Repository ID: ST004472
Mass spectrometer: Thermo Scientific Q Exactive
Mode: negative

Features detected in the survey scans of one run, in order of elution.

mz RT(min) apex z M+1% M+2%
94.951 5.41 6.2e4 - - -
293.028 5.41 4.6e4 - - -
371.101 5.41 4.6e4 - - -
311.912 5.41 4.4e4 - - -
125.899 5.43 2.1e5 - - -
312.908 5.45 1.7e5 1 22 -
329.152 5.48 3.6e5 1 14 27
223.029 5.48 1.8e5 - - -
171.832 5.48 7.6e4 - - -
246.056 5.48 4.9e4 - - -
203.034 5.50 2.4e5 - - -
210.033 5.50 6.3e4 - - -
207.047 5.50 5.9e4 - - -
212.030 5.50 5.6e4 - - -
128.999 5.53 3.5e5 - - -
173.004 5.53 3.3e5 - - -
225.026 5.53 1.7e5 - - -
205.031 5.53 7.6e4 - - -
323.011 5.53 6.3e4 - - -
227.023 5.53 6.1e4 - - -
137.986 5.53 5.6e4 - - -
110.899 5.53 4.3e4 - - -
271.041 5.53 4.2e4 - - -
276.978 5.55 3.2e5 1 13 36
136.891 5.55 2.8e5 - - -
130.996 5.55 2.3e5 - - -
169.833 5.55 1.8e5 - - -
135.894 5.55 9.8e4 - - -
275.981 5.55 7.3e4 - - -
337.071 5.55 6.4e4 - - -
132.900 5.55 5.0e4 - - -
240.054 5.55 4.4e4 - - -
167.836 5.58 2.4e5 - - -
329.922 5.58 1.2e5 - - -
97.965 5.58 4.6e4 - - -
144.035 5.60 1.1e5 - - -
146.032 5.60 6.9e4 - - -
116.004 5.63 2.1e5 - - -
214.027 5.63 6.0e4 - - -
158.126 5.63 4.9e4 - - -
170.050 5.65 5.7e4 - - -
106.041 5.68 2.3e5 - - -
174.964 5.68 5.8e4 - - -
171.004 5.70 8.7e4 - - -
118.001 5.73 1.4e5 - - -
169.007 5.73 9.1e4 - - -
125.946 5.80 1.5e5 - - -
158.871 5.88 1.3e5 - - -
224.007 5.93 1.3e5 - - -
172.048 5.93 4.3e4 - - -
235.120 5.93 4.2e4 - - -
226.004 5.95 6.0e4 - - -
301.107 5.98 1.2e5 1 13 31
222.010 5.98 9.9e4 - - -
106.041 6.05 1.4e5 - - -
160.867 6.05 6.9e4 - - -
371.101 6.10 6.0e4 - - -
335.125 6.13 7.2e4 - - -
236.033 6.13 5.7e4 - - -
437.486 6.13 4.7e4 - - -
157.998 6.18 4.6e4 - - -
125.946 6.32 3.2e5 - - -
219.140 6.45 5.5e4 - - -
173.072 6.49 1.1e5 - - -
167.996 6.52 2.5e5 - - -
168.135 6.52 2.2e5 - - -
150.114 6.52 7.2e4 - - -
151.062 6.57 6.9e4 - - -
309.170 6.57 4.3e4 - - -
108.045 6.59 2.2e5 - - -
121.053 6.59 1.1e5 - - -
345.126 6.59 8.0e4 - - -
120.045 6.59 6.7e4 - - -
227.086 6.61 1.4e5 - - -
169.063 6.61 8.9e4 - - -
160.869 6.64 4.5e4 - - -
242.078 6.64 4.2e4 - - -
123.949 6.66 4.8e5 - - -
168.136 6.66 2.9e5 1 9 -
150.114 6.66 9.6e4 - - -
204.136 6.66 6.4e4 - - -
220.147 6.66 6.3e4 - - -
553.990 6.66 4.2e4 - - -
236.105 6.69 2.1e5 - - -
203.042 6.69 1.0e5 - - -
219.140 6.69 9.3e4 - - -
135.048 6.71 6.7e4 - - -
92.034 6.73 3.7e5 - - -
170.073 6.73 8.5e4 - - -
677.664 6.73 4.4e4 - - -
171.831 6.73 4.2e4 - - -
74.023 6.76 3.1e5 - - -
121.032 6.76 2.0e5 - - -
182.057 6.76 9.0e4 - - -
136.040 6.76 7.7e4 - - -
117.038 6.76 6.5e4 - - -
106.041 6.76 6.4e4 - - -
360.120 6.76 5.6e4 - - -
99.009 6.76 4.2e4 - - -
168.137 6.78 1.8e5 - - -
